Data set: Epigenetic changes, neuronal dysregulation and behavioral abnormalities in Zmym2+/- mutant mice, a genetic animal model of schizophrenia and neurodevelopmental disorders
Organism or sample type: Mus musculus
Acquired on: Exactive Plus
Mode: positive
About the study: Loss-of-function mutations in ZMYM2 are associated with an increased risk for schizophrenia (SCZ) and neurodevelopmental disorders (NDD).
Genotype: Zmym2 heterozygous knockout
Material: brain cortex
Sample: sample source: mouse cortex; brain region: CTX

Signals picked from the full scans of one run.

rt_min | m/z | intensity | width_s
8.59 | 623.502 | 5.9e5 | 3
8.59 | 515.413 | 4.0e5 | 3
8.59 | 865.627 | 4.6e5 | 5
8.60 | 809.491 | 5.4e5 | 4
8.60 | 404.236 | 2.0e5 | 9
8.60 | 238.067 | 1.0e5 | 2
8.60 | 747.602 | 3.5e5 | 4
8.61 | 880.583 | 2.8e5 | 2
8.61 | 890.656 | 2.0e5 | 2
8.61 | 421.322 | 1.9e5 | 2
8.61 | 796.524 | 4.9e5 | 5
8.61 | 838.540 | 2.2e5 | 3
8.61 | 769.559 | 2.1e5 | 2
8.61 | 537.395 | 2.1e5 | 2
8.61 | 310.238 | 1.4e5 | 3
8.62 | 793.052 | 6.0e5 | 2
8.62 | 865.527 | 5.6e5 | 2
8.62 | 738.503 | 2.7e5 | 3
8.62 | 816.550 | 6.8e5 | 3
8.62 | 792.515 | 3.8e5 | 3
8.62 | 848.539 | 2.6e5 | 1
8.63 | 806.058 | 6.8e5 | 5
8.63 | 823.530 | 3.1e5 | 2
8.63 | 890.572 | 2.7e5 | 2
8.63 | 782.061 | 6.9e5 | 2
8.63 | 795.062 | 4.2e5 | 3
8.63 | 814.042 | 3.1e5 | 2
8.63 | 654.332 | 2.6e5 | 10
8.63 | 739.508 | 1.9e5 | 2
8.64 | 690.543 | 4.3e5 | 3
8.64 | 916.565 | 2.5e5 | 3
8.64 | 801.541 | 7.0e5 | 3
8.64 | 410.762 | 6.5e5 | 3
8.64 | 497.456 | 1.6e5 | 5
8.65 | 759.535 | 2.7e5 | 2
8.65 | 255.232 | 1.5e5 | 4
8.65 | 784.650 | 5.3e5 | 4
8.65 | 599.503 | 3.3e5 | 3
8.65 | 781.018 | 3.1e5 | 3
8.65 | 864.554 | 2.3e5 | 3
8.65 | 364.256 | 1.9e5 | 3
8.66 | 802.546 | 4.4e5 | 3
8.66 | 359.315 | 2.3e5 | 9
8.66 | 341.305 | 1.7e5 | 5
8.66 | 343.295 | 1.9e5 | 7
8.67 | 784.483 | 2.7e5 | 2
8.67 | 602.490 | 5.0e5 | 4
8.67 | 722.510 | 3.1e5 | 3
8.67 | 279.159 | 1.2e5 | 5
8.67 | 272.258 | 1.1e5 | 4
8.68 | 848.539 | 1.5e5 | 5
8.68 | 857.582 | 3.5e5 | 5
8.68 | 622.588 | 3.3e5 | 5
8.68 | 914.531 | 1.7e5 | 2
8.69 | 603.494 | 2.3e5 | 2
8.69 | 817.556 | 2.3e5 | 5
8.69 | 572.488 | 1.9e5 | 3
8.69 | 808.483 | 1.4e5 | 2
8.69 | 256.263 | 1.2e5 | 4
8.70 | 794.507 | 2.8e5 | 3
8.70 | 865.527 | 2.7e5 | 5
8.70 | 871.543 | 2.3e5 | 4
8.70 | 853.527 | 2.1e5 | 1
8.70 | 339.345 | 2.0e5 | 4
8.70 | 470.383 | 1.6e5 | 3
8.70 | 542.441 | 1.1e5 | 3
8.70 | 434.274 | 1.1e5 | 4
8.70 | 769.554 | 7.3e5 | 5
8.70 | 830.059 | 3.1e5 | 3
8.70 | 772.593 | 2.6e5 | 4
8.70 | 815.530 | 1.5e5 | 2
8.70 | 302.269 | 1.2e5 | 4
8.70 | 421.322 | 1.2e5 | 4
8.70 | 910.558 | 1.1e5 | 3
8.70 | 332.315 | 9.8e4 | 3
8.70 | 385.331 | 9.1e4 | 3
8.71 | 818.566 | 3.0e5 | 5
8.71 | 890.637 | 2.6e5 | 3
8.71 | 649.519 | 1.8e5 | 4
8.71 | 531.407 | 1.8e5 | 3
8.71 | 793.494 | 1.2e5 | 2
8.71 | 569.581 | 1.1e5 | 2
8.71 | 255.232 | 1.2e5 | 4
8.71 | 704.521 | 1.2e5 | 3
8.71 | 284.295 | 1.2e5 | 2
8.71 | 343.211 | 1.1e5 | 3
8.71 | 413.362 | 9.6e4 | 2
8.71 | 923.557 | 9.3e4 | 2
8.71 | 369.384 | 8.0e4 | 2
8.71 | 441.297 | 2.9e5 | 6
8.71 | 559.517 | 2.3e5 | 4
8.71 | 828.487 | 2.1e5 | 3
8.71 | 238.067 | 2.0e5 | 6
8.71 | 435.769 | 1.6e5 | 3
8.71 | 845.033 | 1.5e5 | 2
8.71 | 451.361 | 1.5e5 | 2
8.71 | 353.266 | 1.3e5 | 3
8.71 | 394.295 | 9.9e4 | 2
8.71 | 595.588 | 9.4e4 | 2
8.71 | 377.268 | 8.8e4 | 2
